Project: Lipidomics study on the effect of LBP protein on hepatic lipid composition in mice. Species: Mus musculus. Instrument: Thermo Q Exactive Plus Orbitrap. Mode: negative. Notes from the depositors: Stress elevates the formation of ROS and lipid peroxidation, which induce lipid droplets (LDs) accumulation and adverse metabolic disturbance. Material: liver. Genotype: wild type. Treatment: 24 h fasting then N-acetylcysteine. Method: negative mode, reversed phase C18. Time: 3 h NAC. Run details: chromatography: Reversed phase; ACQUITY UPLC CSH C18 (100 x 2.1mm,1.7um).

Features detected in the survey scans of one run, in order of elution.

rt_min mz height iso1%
10.01 794.573 7.1e5 -
10.01 847.580 1.5e5 -
10.01 261.134 1.3e5 -
10.01 221.118 9.6e4 -
10.03 562.521 1.7e5 -
10.05 906.587 6.9e5 50
10.05 801.567 5.7e5 -
10.05 1502.115 2.9e5 94
10.05 754.539 2.8e5 -
10.05 676.514 2.7e5 -
10.07 874.581 7.3e5 -
10.07 625.516 2.0e5 -
10.07 235.926 1.2e5 -
10.10 896.502 2.8e5 -
10.12 1558.085 5.5e5 85
10.12 953.477 2.5e5 -
10.12 1330.065 1.7e5 -
10.12 295.228 1.2e5 -
10.14 1131.727 4.8e5 -
10.14 1556.067 3.9e5 76
10.14 303.233 3.1e5 -
10.14 283.264 1.3e5 -
10.16 1510.084 2.8e5 -
10.16 301.227 2.2e5 -
10.19 866.464 7.5e5 -
10.19 867.467 6.8e5 -
10.19 860.542 3.7e5 -
10.19 840.612 3.6e5 81
10.19 1628.164 2.5e5 -
10.21 265.148 6.7e5 -
10.21 301.221 5.1e5 -
10.21 704.515 4.0e5 -
10.21 834.602 2.4e5 -
10.21 814.560 1.5e5 -
10.21 902.515 1.1e5 -
10.23 1480.889 8.6e5 80
10.23 220.152 7.3e5 19
10.23 820.592 5.7e5 -
10.23 220.403 3.9e5 -
10.23 220.159 2.9e5 -
10.23 220.409 1.6e5 -
10.28 1578.147 3.7e5 115
10.28 214.152 3.0e5 -
10.28 581.527 2.4e5 -
10.28 214.403 1.5e5 -
10.28 738.509 1.3e5 -
10.30 1555.150 3.7e5 -
10.30 912.598 3.3e5 -
10.30 574.497 2.5e5 41
10.30 1610.151 2.5e5 -
10.30 601.516 2.3e5 -
10.30 652.514 2.2e5 -
10.30 756.555 1.7e5 -
10.30 1612.158 1.5e5 -
10.32 712.529 6.0e5 33
10.32 1511.086 3.9e5 56
10.32 1542.088 3.7e5 75
10.32 301.227 3.0e5 -
10.32 1586.152 2.6e5 113
10.32 1541.075 1.4e5 -
10.32 227.129 1.3e5 -
10.32 962.484 1.3e5 -
10.32 930.477 1.1e5 -
10.35 1261.816 4.4e5 78
10.35 874.471 3.6e5 63
10.35 1494.090 2.8e5 69
10.35 285.207 1.5e5 -
10.35 872.500 1.5e5 -
10.35 232.931 1.4e5 -
10.35 338.197 6.4e4 -
10.37 842.464 3.0e5 69
10.37 201.139 2.8e5 -
10.37 818.532 1.9e5 -
10.37 773.533 1.1e5 -
10.37 457.316 6.5e4 -
10.39 894.623 6.7e5 65
10.39 872.541 3.8e5 68
10.39 724.528 3.7e5 -
10.39 873.670 3.0e5 -
10.39 908.597 2.2e5 -
10.39 740.523 1.3e5 -
10.41 1235.805 6.0e5 91
10.41 1251.796 2.4e5 -
10.41 815.633 2.0e5 -
10.41 222.156 1.3e5 -
10.41 829.579 1.1e5 -
10.41 949.600 7.2e4 -
10.43 904.620 6.0e5 47
10.43 257.939 1.0e5 -
10.43 853.578 1.0e5 -
10.43 363.876 7.9e4 -
10.46 729.513 4.4e5 -
10.46 858.583 3.3e5 80
10.46 622.543 3.1e5 37
10.46 898.581 1.9e5 44
10.46 827.565 1.8e5 -
10.46 878.517 1.7e5 -
10.46 910.520 1.6e5 -
10.46 1183.719 1.5e5 93
10.46 618.524 1.3e5 51
10.46 922.581 8.3e4 -
10.46 832.507 5.9e4 -
10.46 946.581 5.5e4 -
10.48 664.514 7.2e5 36
10.48 265.148 6.6e5 -
10.48 796.588 1.9e5 -
10.48 858.526 1.7e5 81
10.48 728.513 1.4e5 -
10.48 1255.717 1.3e5 98
10.48 839.562 9.8e4 -
10.48 702.495 8.6e4 -
10.48 599.501 7.0e4 -
10.48 267.197 5.7e4 -
10.50 755.529 6.3e5 43
10.50 844.545 4.4e5 46
10.50 550.521 2.8e5 -
10.50 765.529 2.0e5 -
10.50 765.441 2.0e5 -
10.50 754.532 1.4e5 -
10.50 849.547 1.0e5 -
10.50 912.533 8.9e4 -
10.50 572.483 6.3e4 -
10.52 814.598 8.9e5 52
10.52 762.545 7.1e5 45
10.52 866.629 4.5e5 45
10.52 914.642 1.9e5 -
10.52 696.540 1.0e5 -
10.55 628.553 4.6e5 46
10.55 928.532 3.0e5 66
10.55 1570.116 2.7e5 91
10.55 704.524 1.7e5 -
10.55 1536.099 1.3e5 -
10.55 309.207 1.0e5 -
10.55 850.515 8.9e4 -
10.55 391.226 6.5e4 -
10.57 892.480 7.8e5 65
10.57 1609.101 2.9e5 48
10.57 922.517 2.7e5 63
10.57 979.491 2.6e5 65
10.57 626.536 2.1e5 -
10.57 876.518 1.5e5 89
10.57 1592.165 1.4e5 -
10.57 1560.099 9.8e4 -
10.57 913.597 9.2e4 -
10.57 209.118 6.6e4 -
10.57 429.286 5.9e4 -
10.57 211.153 5.6e4 -
10.59 1562.117 4.6e5 88
10.59 1630.177 3.6e5 118
10.59 822.602 1.6e5 -
10.59 932.642 1.2e5 -
10.59 1584.100 1.0e5 101
10.59 940.490 1.0e5 -
10.59 471.332 6.3e4 -
10.59 221.081 6.0e4 -
10.62 950.611 5.1e5 52
10.62 301.219 2.7e5 -
10.62 220.656 1.8e5 -
10.62 865.579 1.6e5 58
10.62 301.166 1.3e5 -
10.62 738.546 9.3e4 -
10.62 329.249 9.0e4 -
10.62 239.129 7.3e4 -
10.62 443.301 6.9e4 -
10.62 272.231 5.7e4 -
10.64 730.540 8.5e5 38
10.64 804.576 7.4e5 -
10.64 891.593 4.1e5 47
10.64 521.494 3.1e5 32
10.64 1494.091 2.8e5 116
10.64 1259.749 1.2e5 72
10.64 229.144 1.0e5 -
10.64 230.020 7.8e4 -
10.66 622.543 7.5e5 30
10.66 1544.106 4.3e5 71
10.66 804.633 3.4e5 -
10.66 800.454 3.0e5 71
10.66 736.572 2.7e5 -
10.66 311.223 1.5e5 -
10.66 1520.106 1.3e5 81
10.66 770.524 1.0e5 -
10.66 261.134 8.8e4 -
10.66 267.197 6.1e4 -
10.66 223.097 5.6e4 -
10.68 850.470 5.5e5 60
10.68 1452.081 5.1e5 86
10.68 1502.095 5.0e5 89
10.68 1528.110 3.8e5 107
10.68 1478.094 3.4e5 89
10.68 886.518 1.6e5 -
10.68 937.480 1.5e5 78
10.68 610.542 1.5e5 -
10.68 1533.106 1.1e5 -
10.68 1133.706 8.7e4 -
10.68 1500.076 6.9e4 -
10.68 201.076 6.8e4 -
10.71 844.548 9.3e5 47
10.71 908.636 6.6e5 51
10.71 848.545 3.2e5 45
10.71 467.410 3.1e5 -
10.71 876.485 2.1e5 -
10.71 1428.079 1.0e5 -
10.71 243.160 8.1e4 -
10.71 311.201 6.2e4 -
10.73 1159.720 4.5e5 70
10.73 248.980 6.7e4 -
10.75 794.531 7.9e5 50
10.75 890.639 5.9e5 63
10.75 705.513 2.5e5 31
10.75 826.470 1.7e5 -
10.75 827.473 1.6e5 -
10.75 228.160 6.2e4 -
10.77 201.648 4.2e5 -
10.77 1488.138 2.7e5 92
10.77 201.899 2.1e5 -
10.77 942.566 1.8e5 -
10.77 1538.150 1.3e5 94
10.77 233.103 6.6e4 -
10.77 270.215 5.9e4 -
10.77 215.165 5.2e4 -
10.80 892.617 8.5e5 55
10.80 703.548 7.3e5 28
10.80 1468.889 3.9e5 79
10.80 746.572 3.2e5 61
10.80 1594.197 2.7e5 101
10.80 1568.183 2.2e5 -
10.80 988.696 2.0e5 -
10.80 201.654 1.9e5 -
10.80 769.622 8.8e4 -
10.80 704.516 7.3e4 -
10.80 307.036 6.6e4 -
10.82 962.680 5.6e5 51
10.82 864.619 3.2e5 57
10.82 786.603 1.5e5 74
10.82 946.583 8.3e4 -
10.82 255.160 5.4e4 -
10.84 871.619 7.9e5 48
10.84 870.624 3.8e5 -
10.84 743.606 3.6e5 41
10.84 1591.238 2.8e5 91
10.84 200.907 2.1e5 -
10.84 655.497 1.3e5 -
10.84 201.158 9.3e4 -
10.84 200.913 9.2e4 -
10.86 1620.214 5.0e5 96
10.86 772.587 3.3e5 51
10.86 822.579 2.7e5 59
10.86 731.527 2.1e5 43
10.86 968.584 2.0e5 55
10.86 208.409 1.4e5 -
10.86 849.599 1.1e5 -
10.86 1585.941 1.1e5 -
10.86 793.598 9.6e4 -
10.86 229.025 8.6e4 -
10.89 208.152 6.4e5 13
10.89 844.586 4.6e5 54
10.89 208.403 3.0e5 -
10.89 208.158 2.8e5 20
10.89 301.226 2.1e5 -
10.89 833.704 1.9e5 -
10.89 986.169 1.9e5 98
10.89 962.565 1.2e5 -
10.89 283.264 7.4e4 -
10.89 239.092 6.3e4 -
10.89 213.076 5.4e4 -
10.89 272.231 5.1e4 -
10.91 764.560 6.3e5 56
10.91 467.410 3.2e5 26
10.91 1514.151 3.1e5 61
10.91 1582.177 1.9e5 131
10.91 902.645 1.9e5 -
10.91 866.628 1.2e5 -
10.91 598.542 1.1e5 -
10.91 296.434 1.0e5 -
10.91 824.543 8.8e4 -
10.91 207.066 8.1e4 -
10.91 207.139 7.2e4 -
10.91 209.081 5.6e4 -
10.91 415.270 5.3e4 -
10.91 339.254 5.1e4 -
10.93 883.627 8.2e5 20
10.93 862.559 6.3e5 46
10.93 908.640 6.0e5 69
10.93 770.615 5.4e5 49
10.93 1249.815 4.0e5 62
10.93 1014.712 3.0e5 64
10.93 795.641 2.6e5 44
10.93 213.915 2.3e5 -
10.93 1643.267 1.4e5 103
10.93 214.166 1.1e5 -
10.93 213.921 1.0e5 -
10.93 846.634 8.8e4 -
10.93 894.497 7.7e4 -
10.93 328.236 6.0e4 -
10.93 327.218 5.7e4 -
10.96 923.648 7.5e5 55
10.96 887.562 1.3e5 -
10.96 845.630 9.6e4 -
10.96 229.937 5.8e4 -
10.96 280.236 5.3e4 -
10.98 687.470 2.8e5 37
10.98 291.041 6.7e4 -
11.00 897.633 2.3e5 52
11.00 1189.748 1.5e5 -
11.00 722.550 1.0e5 -
11.02 926.611 3.8e5 61
11.02 390.870 2.3e5 -
11.02 994.596 1.1e5 -
11.05 691.426 6.3e5 -
11.05 889.119 2.7e5 -
11.05 637.507 2.3e5 -
11.05 266.151 2.1e5 -
11.05 763.512 2.0e5 -
11.05 794.534 1.6e5 -
11.05 998.199 1.2e5 -
11.07 842.636 5.9e5 56
11.07 636.536 4.1e5 49
11.07 875.138 3.8e5 78
11.07 1137.070 2.8e5 -
11.07 592.366 2.7e5 -
11.07 830.692 2.5e5 54
11.07 790.576 2.5e5 66
11.07 890.630 2.5e5 -
11.07 842.592 2.0e5 -
11.07 696.577 1.9e5 -
11.07 1275.703 1.8e5 60
11.09 1342.102 9.1e5 88
11.09 1176.086 7.1e5 75
11.09 884.640 5.3e5 85
11.09 644.462 5.1e5 38
11.09 610.268 4.0e5 -
11.09 709.458 3.8e5 51
11.09 773.608 3.1e5 43
11.09 858.719 2.6e5 45
11.09 704.551 2.5e5 -
11.09 705.555 2.0e5 -
11.09 912.536 1.9e5 -
11.09 722.516 1.8e5 47
11.09 699.429 1.1e5 -
11.09 688.557 8.9e4 -
11.09 857.615 8.2e4 -
11.11 844.547 7.4e5 53
11.11 1284.083 4.8e5 -
11.11 301.219 2.7e5 -
11.11 255.233 2.2e5 -
11.11 816.577 1.7e5 54
11.11 635.542 1.5e5 -
11.11 866.630 1.5e5 -
11.11 299.919 1.0e5 -
11.11 314.242 8.6e4 -
11.14 786.530 5.1e5 44
11.14 1209.731 3.9e5 -
11.14 894.633 3.2e5 -
11.14 810.616 2.8e5 -
11.14 874.558 2.7e5 -
11.14 235.926 2.6e5 -
11.14 858.527 1.7e5 -
11.14 311.202 1.2e5 -
11.14 678.585 1.2e5 -
11.14 211.134 8.8e4 -
11.16 1211.751 9.4e5 68
11.16 663.521 6.7e5 39
11.16 1235.749 6.6e5 64
11.16 717.440 6.0e5 63
11.16 782.571 4.7e5 -
11.16 767.607 3.9e5 -
11.16 902.127 3.3e5 -
11.16 248.961 1.8e5 -
11.16 592.866 1.6e5 -
11.16 795.395 1.4e5 -
11.16 1257.730 1.2e5 -
11.16 820.547 1.2e5 -
11.16 316.948 1.2e5 -
11.16 229.144 8.5e4 -
11.16 267.144 7.4e4 -
11.16 898.641 7.0e4 -
11.18 896.639 3.5e5 -
11.18 1310.101 2.3e5 84
11.20 790.597 8.9e5 50
11.20 817.614 3.0e5 54
11.20 826.644 2.2e5 -
11.20 760.566 1.4e5 -
11.20 948.518 1.3e5 52
11.20 843.594 8.4e4 -
11.20 749.532 7.5e4 -
11.20 219.087 6.0e4 -
11.23 820.585 8.3e5 50
11.23 880.530 3.7e5 52
11.23 868.611 2.7e5 50
11.23 759.563 1.7e5 -
11.23 782.532 1.4e5 39
11.23 832.658 1.1e5 -
11.23 932.651 1.0e5 -
11.23 888.574 9.2e4 -
11.23 915.607 8.8e4 -
11.23 754.619 7.6e4 -
11.23 828.520 7.5e4 -
11.23 1173.737 5.3e4 -
11.25 704.545 4.2e5 55
11.25 1381.857 3.9e5 72
